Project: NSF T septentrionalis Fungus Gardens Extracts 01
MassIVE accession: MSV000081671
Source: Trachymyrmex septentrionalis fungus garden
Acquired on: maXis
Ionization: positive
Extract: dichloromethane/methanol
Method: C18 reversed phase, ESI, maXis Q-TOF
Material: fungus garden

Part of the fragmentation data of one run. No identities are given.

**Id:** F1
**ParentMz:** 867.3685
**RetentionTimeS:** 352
Product m/z, RA
453.1677, 100
454.1665, 44
438.2011, 18
365.1219, 15
551.5038, 14
547.6842, 13
694.7728, 13
521.1523, 13
630.6302, 12
818.3797, 12
799.7897, 12
801.0195, 12
687.7862, 11
558.3235, 11
748.7864, 11
752.0479, 11
634.6815, 11
751.0024, 11
END

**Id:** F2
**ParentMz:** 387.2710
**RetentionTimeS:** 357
Product m/z, RA
387.2738, 100
353.2085, 10
377.1267, 10
227.0933, 10
242.1898, 8
271.1435, 8
333.0846, 8
215.0369, 8
270.0863, 8
294.7981, 8
265.1568, 8
220.9885, 7
245.0679, 7
311.1292, 7
370.2113, 6
271.1109, 6
334.1857, 6
261.1048, 5
END

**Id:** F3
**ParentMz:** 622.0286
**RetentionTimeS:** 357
Product m/z, RA
622.0279, 100
283.0193, 27
562.2697, 14
254.7630, 13
619.2841, 13
209.0522, 11
338.2646, 10
567.5869, 9
540.0055, 9
508.2632, 8
586.2665, 8
388.2020, 8
441.3168, 8
391.0995, 7
329.1495, 7
352.8693, 7
376.0401, 7
560.9716, 7
END

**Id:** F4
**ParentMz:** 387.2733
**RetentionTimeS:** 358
Product m/z, RA
387.2682, 100
332.0255, 16
344.2126, 15
195.9935, 14
196.8575, 14
194.9574, 11
385.1952, 11
323.1205, 10
385.2188, 10
249.1344, 9
333.2693, 9
321.2015, 8
301.1807, 8
292.9414, 8
351.1812, 8
294.0691, 6
366.2961, 5
385.2945, 5
END

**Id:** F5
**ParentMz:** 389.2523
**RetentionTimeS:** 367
Product m/z, RA
389.2491, 100
373.2294, 14
156.9754, 8
212.1231, 7
219.1133, 7
214.1335, 6
281.2973, 6
252.0977, 6
374.9133, 6
290.1879, 5
222.9083, 5
215.1289, 5
374.0859, 4
317.1670, 4
352.8701, 4
374.2186, 3
316.7360, 3
387.2828, 2
END

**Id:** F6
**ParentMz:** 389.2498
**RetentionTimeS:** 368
Product m/z, RA
389.2507, 100
267.1270, 12
290.0665, 11
192.0944, 11
227.1763, 10
326.3065, 9
335.2126, 9
284.1568, 8
266.2804, 8
216.1284, 7
331.1873, 7
210.9656, 7
278.2805, 7
261.8721, 7
344.3159, 6
354.2435, 6
319.1086, 6
256.8722, 6
END

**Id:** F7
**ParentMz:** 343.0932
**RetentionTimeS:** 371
Product m/z, RA
261.0164, 100
261.0620, 16
240.0235, 15
196.9511, 13
262.0140, 12
303.1712, 12
287.1602, 11
261.1140, 10
167.9886, 8
245.1862, 6
341.1587, 6
END

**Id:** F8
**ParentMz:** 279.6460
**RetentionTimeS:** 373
Product m/z, RA
240.1006, 100
184.0736, 32
258.0377, 22
215.0926, 16
211.9662, 15
181.0278, 15
248.7567, 15
224.2402, 14
205.1036, 13
185.0776, 12
243.1237, 12
245.0860, 12
261.1534, 11
223.0221, 11
244.9311, 10
210.9659, 10
249.0000, 10
241.1081, 10
END

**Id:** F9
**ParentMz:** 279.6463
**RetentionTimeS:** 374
Product m/z, RA
184.0748, 100
181.0225, 67
244.1019, 45
240.0991, 40
219.0540, 39
221.1514, 33
243.0136, 30
230.2027, 26
259.1709, 24
195.1062, 19
185.0758, 19
185.1270, 16
END

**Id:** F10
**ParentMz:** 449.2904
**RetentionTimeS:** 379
Product m/z, RA
324.2048, 100
350.1850, 88
268.1100, 66
353.2472, 61
242.1284, 45
325.2112, 22
285.1370, 21
199.1209, 15
351.1914, 13
269.1030, 13
367.2211, 12
225.1068, 9
297.1895, 8
244.0340, 6
223.0134, 6
209.1317, 6
371.2807, 5
199.0716, 5
END

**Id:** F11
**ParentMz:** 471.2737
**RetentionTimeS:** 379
Product m/z, RA
471.2724, 100
372.1696, 18
378.2971, 8
228.9774, 8
331.1270, 8
373.2104, 7
358.2830, 6
242.1953, 6
225.0922, 5
346.1812, 5
351.1772, 5
259.0242, 5
431.1885, 5
291.0645, 5
231.1433, 5
374.1732, 4
269.2260, 4
295.2089, 4
END

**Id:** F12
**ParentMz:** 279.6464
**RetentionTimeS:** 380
Product m/z, RA
240.0979, 100
184.0703, 80
258.0406, 73
228.9766, 47
254.9929, 45
226.0155, 44
181.0238, 44
196.0530, 44
244.0268, 40
210.9679, 38
192.9542, 37
179.0496, 34
240.0342, 34
196.9530, 28
255.9963, 28
189.0420, 28
203.0720, 26
236.9733, 25
END

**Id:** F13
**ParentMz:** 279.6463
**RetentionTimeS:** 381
Product m/z, RA
240.0997, 100
228.9794, 84
210.9704, 75
241.1060, 63
181.0225, 46
244.0284, 45
243.1318, 40
254.9917, 36
184.0740, 33
258.0392, 31
246.9875, 30
224.1016, 27
189.0399, 27
226.0157, 27
197.1317, 26
203.1491, 26
232.9680, 25
240.0257, 25
END

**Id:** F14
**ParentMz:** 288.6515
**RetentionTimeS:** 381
Product m/z, RA
240.1001, 100
270.9676, 30
228.9798, 29
246.9863, 26
232.0408, 22
202.1069, 21
256.0027, 21
196.9027, 19
233.0836, 18
250.1116, 17
237.2298, 16
201.1243, 16
185.1338, 15
184.0743, 15
280.1443, 14
224.1024, 14
237.9995, 14
242.9185, 12
END

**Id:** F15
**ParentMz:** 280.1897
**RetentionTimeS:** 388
Product m/z, RA
224.1280, 100
280.1867, 66
225.1317, 21
195.0864, 15
179.1246, 5
194.0791, 5
183.1192, 4
247.0020, 4
229.9849, 4
192.9690, 3
183.0976, 3
182.1154, 3
235.1387, 3
223.0220, 3
END

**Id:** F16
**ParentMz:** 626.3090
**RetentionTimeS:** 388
Product m/z, RA
192.0643, 100
337.2729, 36
210.0730, 24
193.0672, 18
623.0378, 13
473.1931, 12
240.0856, 11
338.1058, 10
396.9505, 10
529.2171, 9
189.0942, 9
365.1505, 8
453.1434, 8
398.7011, 8
211.0780, 8
484.0649, 8
449.1816, 7
435.9371, 7
END

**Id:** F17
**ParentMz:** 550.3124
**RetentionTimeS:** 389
Product m/z, RA
337.2749, 100
338.2770, 33
378.2952, 12
245.2297, 6
431.1788, 5
249.2010, 4
472.2853, 4
443.2516, 4
328.9469, 4
189.1794, 4
268.9780, 4
277.1334, 4
213.9504, 4
489.1509, 4
419.2203, 4
271.9311, 4
467.2111, 4
220.0372, 4
END

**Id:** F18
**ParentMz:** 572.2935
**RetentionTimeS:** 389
Product m/z, RA
457.2322, 100
458.2272, 56
337.2766, 27
439.2200, 25
236.0269, 23
420.8166, 15
377.2625, 14
338.2804, 14
382.7182, 14
540.1771, 13
360.2658, 12
442.2033, 12
309.1800, 10
553.2468, 10
455.1930, 10
339.2784, 10
511.0955, 9
313.2669, 9
END

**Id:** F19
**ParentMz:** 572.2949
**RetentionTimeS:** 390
Product m/z, RA
457.2312, 100
458.2361, 23
194.9997, 22
439.2347, 18
218.0198, 16
359.2564, 16
338.2795, 14
337.2730, 13
534.2900, 11
459.2323, 11
289.9668, 10
284.1445, 10
466.1704, 10
337.3890, 10
317.1288, 9
338.2146, 9
266.0734, 9
360.2614, 9
END

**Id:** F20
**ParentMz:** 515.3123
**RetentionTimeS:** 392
Product m/z, RA
459.2463, 100
478.3282, 14
313.2735, 14
460.2505, 7
478.2591, 3
240.0995, 3
515.3140, 3
449.1975, 3
END

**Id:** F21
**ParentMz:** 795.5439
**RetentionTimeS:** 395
Product m/z, RA
795.5418, 100
497.2848, 19
498.3052, 13
499.3007, 8
793.4365, 5
319.0791, 4
704.2818, 4
486.2452, 4
563.1394, 4
337.2359, 4
703.4227, 4
570.0778, 4
454.2463, 3
502.0761, 3
728.4338, 3
638.3976, 3
479.2728, 3
500.2977, 3
END

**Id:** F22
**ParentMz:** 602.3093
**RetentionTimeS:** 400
Product m/z, RA
192.0666, 100
193.0704, 23
485.2733, 21
210.0770, 20
313.2763, 18
504.2089, 14
239.2465, 11
282.9134, 11
544.3341, 10
275.2560, 9
568.3118, 9
302.7088, 9
247.1323, 9
277.2217, 8
319.2178, 8
479.2763, 8
194.0630, 8
241.2121, 8
END

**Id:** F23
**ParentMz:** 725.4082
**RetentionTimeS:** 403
Product m/z, RA
725.4038, 100
544.3392, 5
215.1391, 4
241.1976, 4
213.1305, 4
567.1450, 3
356.0413, 3
581.0889, 3
672.1983, 3
312.1869, 3
291.0308, 3
465.6937, 3
705.8901, 2
406.3212, 2
603.2328, 2
416.2722, 2
510.2541, 2
603.0793, 2
END

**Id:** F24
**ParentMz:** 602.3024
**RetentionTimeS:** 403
Product m/z, RA
485.2723, 100
192.0647, 59
561.3694, 29
326.0262, 27
231.0202, 25
486.2708, 24
281.1756, 22
392.9853, 22
225.1053, 21
197.1346, 19
337.2633, 19
505.1165, 19
584.2594, 19
395.9443, 18
482.0652, 17
440.2015, 17
295.1659, 16
449.1130, 16
END

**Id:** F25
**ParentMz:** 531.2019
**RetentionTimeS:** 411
Product m/z, RA
531.2005, 100
495.2268, 83
451.3289, 45
496.2312, 25
413.1479, 14
324.2296, 14
285.0984, 14
452.3452, 11
303.1157, 10
451.2063, 8
268.1669, 8
351.1733, 7
352.2198, 6
267.0926, 6
496.1391, 5
247.0018, 5
296.0948, 5
251.1479, 5
END

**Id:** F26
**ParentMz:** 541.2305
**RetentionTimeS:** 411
Product m/z, RA
541.2312, 100
480.2598, 39
479.2668, 37
495.2274, 27
481.2659, 13
385.1892, 11
444.1771, 11
285.1117, 10
207.0748, 8
483.2561, 8
349.1055, 8
505.2386, 8
267.0895, 7
301.0764, 7
304.1143, 7
518.1061, 7
441.2742, 6
268.0868, 6
END

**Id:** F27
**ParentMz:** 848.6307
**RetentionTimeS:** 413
Product m/z, RA
807.9902, 100
269.1931, 98
808.0528, 94
478.7885, 93
576.5013, 92
809.0146, 92
377.0310, 90
659.0203, 80
437.2129, 77
586.7388, 76
577.5037, 73
395.1774, 70
608.3802, 70
349.2823, 69
479.2689, 66
700.0718, 65
575.5057, 64
618.2144, 64
END

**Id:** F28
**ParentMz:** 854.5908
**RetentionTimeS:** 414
Product m/z, RA
854.5900, 100
283.0236, 9
575.5150, 7
315.9186, 6
680.7933, 5
641.2190, 5
771.0631, 5
524.3382, 5
456.6981, 4
504.1049, 4
537.9723, 4
486.2747, 4
609.2521, 4
816.4583, 4
809.0004, 4
851.6301, 4
777.0515, 4
651.9659, 4
END

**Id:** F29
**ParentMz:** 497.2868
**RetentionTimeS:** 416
Product m/z, RA
371.2189, 100
497.2932, 100
184.0704, 59
353.2122, 38
325.2155, 31
463.0938, 16
464.1324, 16
248.9917, 15
186.0737, 14
313.2667, 14
365.1367, 13
335.2512, 12
479.3120, 12
169.9993, 12
319.9466, 12
439.8411, 11
229.0865, 11
271.8698, 11
END

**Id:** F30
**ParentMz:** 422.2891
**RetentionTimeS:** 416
Product m/z, RA
422.2909, 100
247.1134, 13
259.9605, 9
381.0378, 9
283.2626, 9
281.1468, 8
369.2101, 8
386.1544, 8
377.1297, 8
355.1771, 7
265.2605, 7
312.9919, 6
253.2005, 6
339.1645, 6
351.1827, 5
377.2056, 5
END

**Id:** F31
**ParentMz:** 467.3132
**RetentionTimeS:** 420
Product m/z, RA
467.3120, 100
233.0467, 15
340.3309, 12
295.1902, 11
364.9359, 10
450.2104, 10
322.9915, 9
393.2632, 9
421.2590, 8
256.9770, 8
353.0253, 8
354.3568, 8
357.2367, 8
394.8552, 8
283.1438, 8
333.9557, 7
452.3438, 7
432.6559, 4
END

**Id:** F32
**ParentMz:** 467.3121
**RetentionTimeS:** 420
Product m/z, RA
467.3090, 100
285.9778, 19
212.9383, 18
199.1067, 17
357.2061, 17
199.1461, 16
288.1700, 16
193.1011, 13
311.3054, 13
279.0744, 12
249.1218, 11
325.2087, 11
335.2119, 11
273.1827, 9
358.9221, 9
411.7687, 9
421.2249, 9
343.1277, 8
END

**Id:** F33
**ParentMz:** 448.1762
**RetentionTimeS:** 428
Product m/z, RA
404.1865, 100
448.1806, 26
405.1891, 23
232.0365, 22
421.1482, 10
250.1763, 10
268.1814, 10
350.9781, 9
247.2006, 8
393.2013, 8
342.1628, 8
325.1416, 7
213.1269, 7
268.0783, 7
336.2154, 7
364.2412, 7
430.1909, 7
332.1698, 7
END

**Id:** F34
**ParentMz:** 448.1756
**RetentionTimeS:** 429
Product m/z, RA
404.1882, 100
448.1727, 41
234.0876, 12
406.1938, 12
445.2549, 11
382.0487, 10
405.1976, 10
232.0401, 9
376.0823, 9
228.0835, 9
269.1960, 8
239.1781, 8
205.1288, 8
275.1400, 8
337.0214, 8
246.1514, 8
191.1093, 7
403.2470, 7
END

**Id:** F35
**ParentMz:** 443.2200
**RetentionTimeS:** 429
Product m/z, RA
414.3222, 100
287.2004, 35
228.0676, 25
427.3569, 22
396.3074, 19
415.3327, 17
184.0414, 16
186.0805, 14
255.1739, 14
382.1970, 14
189.1247, 14
288.2021, 14
378.2909, 13
383.2009, 11
409.3395, 11
333.2877, 10
391.9535, 10
191.1458, 10
END

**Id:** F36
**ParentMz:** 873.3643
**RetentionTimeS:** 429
Product m/z, RA
448.1751, 100
404.1862, 33
449.1794, 15
405.1900, 8
450.1766, 5
406.1880, 4
END

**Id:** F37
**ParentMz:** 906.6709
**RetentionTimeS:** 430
Product m/z, RA
233.1771, 100
448.1834, 76
831.7298, 47
231.1584, 46
555.7070, 41
175.1328, 41
459.2225, 40
481.2643, 38
527.3568, 37
766.5724, 36
461.1848, 36
395.2510, 34
502.1249, 34
698.5099, 34
647.0349, 33
666.7319, 33
780.5495, 33
778.4536, 31
END

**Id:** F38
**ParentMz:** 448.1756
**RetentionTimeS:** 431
Product m/z, RA
448.1762, 100
404.1878, 45
191.1083, 12
409.3428, 11
406.1857, 9
428.3556, 9
227.1421, 6
227.1769, 5
410.3486, 5
192.1095, 5
329.2841, 4
270.1923, 4
283.2071, 4
224.1701, 4
232.0403, 4
217.1675, 4
213.1587, 4
287.2111, 4
END

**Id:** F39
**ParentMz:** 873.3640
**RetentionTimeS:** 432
Product m/z, RA
448.1752, 100
449.1786, 20
404.1854, 15
450.1762, 7
END

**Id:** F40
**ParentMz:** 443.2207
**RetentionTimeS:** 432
Product m/z, RA
414.3212, 100
186.0736, 40
272.0595, 36
415.3232, 34
427.3543, 31
210.0602, 31
382.2025, 30
228.0672, 29
383.2031, 23
191.1039, 19
215.1436, 19
269.1874, 18
195.1162, 18
175.1188, 15
267.1752, 15
312.1227, 14
301.2209, 13
254.1720, 13
END

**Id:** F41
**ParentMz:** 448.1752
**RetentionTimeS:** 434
Product m/z, RA
448.1756, 100
404.1823, 94
405.2068, 11
300.0482, 11
173.0931, 8
191.1503, 8
405.1862, 8
406.1910, 6
173.1299, 6
362.0609, 6
283.1721, 6
209.1345, 6
379.1765, 5
175.1157, 5
227.1054, 5
362.2275, 5
387.2100, 5
317.1754, 5
END

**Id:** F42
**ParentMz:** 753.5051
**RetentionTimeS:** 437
Product m/z, RA
467.3129, 100
468.3083, 36
331.1608, 14
448.1743, 11
309.1819, 9
469.3221, 5
450.1755, 5
465.3015, 4
467.1474, 3
187.1134, 3
691.3593, 3
424.9076, 3
413.2178, 3
742.0719, 3
END

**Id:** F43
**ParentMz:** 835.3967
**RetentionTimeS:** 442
Product m/z, RA
835.3951, 100
576.5076, 11
575.4939, 8
500.1434, 7
808.0001, 7
307.2784, 5
536.8414, 5
754.1091, 5
402.2093, 5
257.1140, 5
394.2090, 4
496.9160, 4
599.5026, 4
437.1809, 4
560.1141, 4
833.4375, 4
481.9799, 4
749.8930, 4
END

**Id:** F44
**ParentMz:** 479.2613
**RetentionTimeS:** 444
Product m/z, RA
350.1515, 100
479.2650, 81
189.0512, 72
367.1364, 42
317.1508, 39
318.1623, 28
351.1480, 27
205.0294, 21
319.1651, 19
301.1606, 15
368.1445, 14
206.0390, 13
369.1310, 12
371.2203, 11
308.1127, 10
183.0819, 10
372.2170, 10
389.1759, 9
END

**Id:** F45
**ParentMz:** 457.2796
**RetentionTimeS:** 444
Product m/z, RA
295.1724, 100
277.1618, 72
179.0532, 20
278.1638, 14
239.1450, 9
296.1740, 6
203.1364, 5
297.1671, 4
279.1580, 3
END

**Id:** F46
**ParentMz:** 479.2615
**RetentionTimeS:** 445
Product m/z, RA
350.1509, 100
189.0523, 55
367.1360, 44
205.0298, 41
479.2596, 39
318.1618, 32
206.0367, 27
317.1562, 19
351.1527, 15
366.1282, 14
184.0933, 9
183.0811, 9
301.1641, 9
319.1742, 7
368.1359, 7
369.1332, 7
320.1699, 5
325.2113, 5
END

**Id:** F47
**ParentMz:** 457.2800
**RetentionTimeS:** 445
Product m/z, RA
295.1728, 100
277.1612, 81
179.0520, 19
296.1749, 16
278.1648, 11
279.1623, 6
297.1714, 4
183.0456, 3
END

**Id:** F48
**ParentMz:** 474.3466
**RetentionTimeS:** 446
Product m/z, RA
295.1730, 100
277.1632, 89
297.1729, 26
296.1775, 23
179.0525, 15
278.1699, 9
216.1263, 9
332.7017, 8
217.1120, 8
312.1248, 8
187.1122, 8
458.1541, 8
308.1008, 8
179.0788, 8
431.1411, 8
383.1520, 7
335.1310, 7
290.0680, 7
END

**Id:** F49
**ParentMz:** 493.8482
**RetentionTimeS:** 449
Product m/z, RA
389.2459, 100
447.2870, 88
413.3138, 63
184.0726, 55
448.2982, 43
491.2890, 40
313.1949, 37
478.3364, 33
436.0996, 29
314.1989, 28
407.2019, 28
261.1589, 27
486.9906, 27
387.2324, 27
300.8022, 26
326.1895, 26
308.7544, 26
175.0874, 25
END

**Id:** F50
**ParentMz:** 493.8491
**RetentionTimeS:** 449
Product m/z, RA
389.2455, 100
331.2070, 83
331.2279, 81
447.2907, 73
184.0747, 60
339.1656, 52
286.1898, 49
413.3421, 47
408.0728, 42
435.1702, 42
479.2321, 42
464.3202, 41
351.1917, 40
310.1908, 38
255.1544, 38
356.2399, 37
488.3302, 37
223.0739, 37
END

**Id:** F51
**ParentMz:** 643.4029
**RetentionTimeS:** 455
Product m/z, RA
359.1875, 100
341.1764, 51
283.2688, 36
342.1819, 20
360.1891, 19
331.1630, 16
377.2024, 14
288.0636, 12
437.2535, 11
393.3175, 10
613.3355, 10
185.1335, 9
166.0881, 9
238.1232, 9
348.1688, 9
407.0348, 9
309.2839, 9
377.2349, 9
END

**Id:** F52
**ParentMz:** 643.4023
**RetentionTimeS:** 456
Product m/z, RA
341.1781, 100
359.1895, 97
342.1783, 24
377.2013, 21
309.2790, 19
378.2035, 15
360.1897, 13
283.2646, 9
337.1124, 8
343.2230, 8
310.2907, 7
415.7524, 6
641.3314, 6
569.2908, 6
343.1793, 6
365.2743, 6
296.2001, 6
345.1678, 5
END

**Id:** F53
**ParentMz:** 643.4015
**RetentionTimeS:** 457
Product m/z, RA
359.1871, 100
341.1782, 76
377.1985, 46
360.1916, 21
378.1992, 13
342.1815, 11
643.4000, 6
206.1346, 5
363.1804, 5
379.1908, 4
356.2498, 4
303.2357, 4
339.2358, 3
374.9026, 3
369.2036, 3
339.1826, 3
END

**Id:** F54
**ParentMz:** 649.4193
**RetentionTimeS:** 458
Product m/z, RA
347.1977, 100
348.1974, 16
309.2761, 15
647.3363, 15
297.2724, 9
165.0824, 8
358.6674, 8
368.3188, 8
335.2158, 7
219.1534, 7
626.4451, 7
363.2074, 7
326.2278, 6
359.1918, 6
461.2577, 6
481.2700, 6
381.3433, 5
531.1051, 5
END

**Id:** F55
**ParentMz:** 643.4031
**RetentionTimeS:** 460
Product m/z, RA
359.1871, 100
377.1999, 72
341.1755, 41
360.1889, 33
378.2010, 11
342.1823, 9
310.2817, 5
361.1920, 5
223.1428, 4
297.2801, 4
456.2346, 3
397.2776, 3
END

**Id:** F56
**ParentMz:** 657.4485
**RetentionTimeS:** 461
Product m/z, RA
325.2128, 100
375.1600, 33
326.2159, 30
357.1498, 12
356.2307, 11
257.2256, 9
309.2762, 9
376.1683, 7
355.2245, 6
245.2271, 6
327.2160, 6
357.2128, 5
359.1829, 4
298.1271, 4
310.3009, 4
355.1411, 4
297.2838, 4
313.2767, 4
END

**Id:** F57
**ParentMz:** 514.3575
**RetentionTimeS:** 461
Product m/z, RA
511.2981, 100
371.2148, 58
512.3057, 42
372.2181, 31
447.2925, 25
505.3504, 23
359.1717, 21
331.2084, 19
297.2309, 18
506.3392, 17
255.1542, 16
377.2558, 15
387.2052, 15
359.1954, 15
390.2458, 14
413.0705, 14
480.1870, 14
326.2429, 14
END

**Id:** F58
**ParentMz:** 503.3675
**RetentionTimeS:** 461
Product m/z, RA
179.1213, 100
501.3029, 88
339.1315, 85
203.0516, 77
289.1592, 77
365.3254, 72
487.1199, 72
179.0997, 66
233.1658, 66
357.2175, 64
362.8845, 61
376.1828, 61
209.0920, 60
460.3452, 60
400.2933, 58
377.1974, 55
500.2721, 54
172.0980, 53
END

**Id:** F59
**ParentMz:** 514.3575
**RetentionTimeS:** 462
Product m/z, RA
389.2536, 100
511.3059, 83
447.2902, 66
371.2158, 64
505.3251, 63
331.2053, 47
512.3118, 43
372.2225, 38
511.3610, 27
325.2120, 26
353.1951, 23
399.1369, 22
197.1318, 20
281.2513, 20
339.6888, 18
243.0835, 17
395.3743, 17
426.3132, 17
END

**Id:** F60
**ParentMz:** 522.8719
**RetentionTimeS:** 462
Product m/z, RA
447.2967, 100
448.2990, 75
331.2089, 66
389.2469, 61
505.3354, 51
390.2502, 42
313.1941, 40
506.3964, 38
445.2759, 32
493.3296, 29
368.1983, 28
219.1036, 27
506.3357, 25
503.3141, 25
520.3011, 25
461.0991, 23
337.1985, 23
184.0774, 22
END

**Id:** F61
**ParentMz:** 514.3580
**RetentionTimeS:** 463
Product m/z, RA
389.2490, 100
447.2929, 62
505.3290, 55
511.2918, 36
371.2310, 29
331.2100, 26
512.3030, 25
448.2948, 24
511.2065, 22
503.3145, 18
506.3297, 17
313.1959, 17
445.2793, 13
512.2120, 12
439.8616, 9
314.1943, 9
255.1640, 8
487.3262, 8
END

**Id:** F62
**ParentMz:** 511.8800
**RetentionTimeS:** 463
Product m/z, RA
389.2512, 100
371.2193, 94
505.3384, 80
331.2086, 70
447.2957, 63
503.3039, 37
372.2220, 32
255.1488, 32
390.2550, 30
378.2208, 28
504.3277, 28
313.1996, 24
215.1557, 22
377.1339, 21
498.3647, 20
451.3256, 19
190.1634, 17
191.1384, 17
END

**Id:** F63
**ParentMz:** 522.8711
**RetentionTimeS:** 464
Product m/z, RA
447.2913, 100
505.3458, 92
389.2540, 87
313.1940, 38
521.2654, 32
409.2713, 30
291.2226, 29
521.3231, 27
390.2507, 26
329.2445, 26
317.1889, 26
184.0719, 25
445.2819, 24
315.1646, 24
321.1735, 24
337.2732, 23
331.2094, 22
451.0921, 21
END

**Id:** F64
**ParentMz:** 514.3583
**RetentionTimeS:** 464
Product m/z, RA
389.2501, 100
447.2896, 97
331.2062, 71
390.2559, 49
445.2803, 44
511.3001, 44
313.1970, 43
448.2921, 42
367.2649, 34
197.1232, 31
503.3136, 28
332.2174, 27
505.3326, 26
487.3307, 24
512.2982, 22
325.2228, 19
511.2020, 18
446.2876, 17
END

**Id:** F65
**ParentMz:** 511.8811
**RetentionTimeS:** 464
Product m/z, RA
389.2463, 100
447.2872, 93
505.3404, 74
487.3174, 55
503.3152, 50
510.2973, 49
371.2310, 48
506.3281, 41
509.3000, 36
390.2530, 33
479.2833, 33
389.3003, 32
332.2014, 31
233.1713, 30
509.2722, 29
367.2699, 28
350.2514, 25
273.1608, 25
END

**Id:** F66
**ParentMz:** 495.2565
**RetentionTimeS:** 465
Product m/z, RA
366.1445, 100
367.1536, 30
383.1320, 22
251.0481, 20
201.0919, 17
184.0720, 16
266.2096, 13
368.1469, 12
451.3155, 12
363.1673, 10
384.1358, 10
378.2007, 10
345.2498, 9
341.2014, 9
306.1968, 8
189.0547, 8
334.1486, 8
175.1475, 7
END

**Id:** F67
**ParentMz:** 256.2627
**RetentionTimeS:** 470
Product m/z, RA
256.2610, 100
203.0351, 11
199.1468, 9
226.1435, 8
200.2005, 6
201.1716, 4
END

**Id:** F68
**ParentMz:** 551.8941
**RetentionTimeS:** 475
Product m/z, RA
311.2899, 100
549.2971, 60
167.0620, 59
534.4139, 50
252.0137, 49
545.3563, 48
378.2425, 47
471.1427, 47
530.3536, 46
447.2891, 43
459.1049, 42
440.1832, 41
531.5467, 40
505.3364, 40
397.1640, 39
549.3821, 39
300.2067, 38
511.2188, 37
END

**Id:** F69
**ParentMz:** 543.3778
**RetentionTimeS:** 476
Product m/z, RA
389.2453, 100
447.2903, 91
505.3347, 73
506.3349, 40
429.2744, 37
233.1753, 33
313.1969, 30
295.1908, 19
293.2848, 19
331.2187, 18
377.2029, 17
291.2337, 16
390.2518, 16
273.1475, 16
323.1993, 16
274.1714, 14
243.2144, 14
293.1648, 14
END

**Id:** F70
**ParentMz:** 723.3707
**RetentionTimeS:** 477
Product m/z, RA
723.3707, 100
311.2937, 27
312.2996, 4
372.1679, 2
196.1098, 2
265.1477, 2
447.3395, 2
362.0495, 2
239.2420, 2
266.1041, 2
375.2029, 2
482.2582, 2
277.2094, 2
273.0246, 2
356.0700, 2
527.3475, 2
669.3536, 2
683.3813, 2
END

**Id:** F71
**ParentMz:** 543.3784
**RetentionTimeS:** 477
Product m/z, RA
447.2943, 100
389.2526, 96
505.3355, 81
487.3184, 36
506.3348, 29
448.2892, 27
390.2531, 26
503.3126, 25
313.1969, 22
371.2405, 22
504.3188, 20
271.1569, 19
505.6013, 18
445.2771, 17
541.3122, 17
355.2404, 16
255.1559, 16
233.1771, 16
END

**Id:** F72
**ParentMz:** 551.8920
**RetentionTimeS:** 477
Product m/z, RA
447.2913, 100
389.2507, 66
331.2077, 42
505.3294, 41
448.2979, 30
332.2182, 26
313.1954, 22
506.3227, 22
523.8553, 21
371.2359, 19
429.2807, 17
545.3640, 17
549.2938, 16
368.2260, 16
234.1882, 16
276.1228, 16
281.1598, 15
445.2890, 15
END

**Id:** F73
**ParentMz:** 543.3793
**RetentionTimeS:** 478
Product m/z, RA
389.2480, 100
447.2940, 82
505.3341, 57
331.2115, 45
313.2000, 34
387.2416, 22
448.3002, 22
506.3377, 21
233.1713, 19
332.2094, 19
255.1555, 17
487.3184, 16
371.2385, 15
390.2584, 14
503.3213, 12
514.5718, 11
251.1932, 9
430.2763, 9
END

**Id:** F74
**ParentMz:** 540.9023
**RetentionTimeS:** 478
Product m/z, RA
505.3312, 100
389.2514, 95
447.2899, 62
371.2379, 34
506.3382, 20
488.3186, 19
313.1967, 18
503.3142, 17
321.2051, 16
331.2105, 16
289.1852, 15
215.1573, 12
481.2950, 12
233.1669, 12
365.1117, 11
448.2876, 11
295.1862, 10
319.1994, 10
END
